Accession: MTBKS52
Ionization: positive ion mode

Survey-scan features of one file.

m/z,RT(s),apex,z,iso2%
157.032,1159,8.7e0,-,-
100.926,1159,7.1e0,-,-
147.934,1159,4.7e0,-,-
105.963,1159,5.1e0,-,-
154.982,1160,1.2e1,-,-
133.950,1160,3.0e0,-,-
116.942,1160,5.1e0,-,-
218.871,1160,3.0e0,-,-
130.013,1161,9.1e0,-,-
175.050,1161,4.1e0,-,-
128.049,1161,3.0e0,-,-
306.858,1161,3.0e0,-,-
151.949,1161,1.1e1,-,-
171.999,1161,5.1e0,-,-
136.950,1162,1.0e1,-,-
102.013,1162,4.1e0,-,-
106.991,1163,5.1e0,-,-
503.782,1163,2.0e0,-,-
177.964,1164,3.0e0,-,-
111.031,1164,2.8e1,-,-
321.062,1164,4.1e0,-,-
171.987,1165,6.1e0,-,-
130.037,1165,5.1e0,-,-
211.925,1165,3.0e0,-,-
118.949,1166,3.9e1,-,-
142.964,1167,2.2e1,-,-
182.983,1168,3.2e1,-,-
143.326,1168,2.0e0,-,-
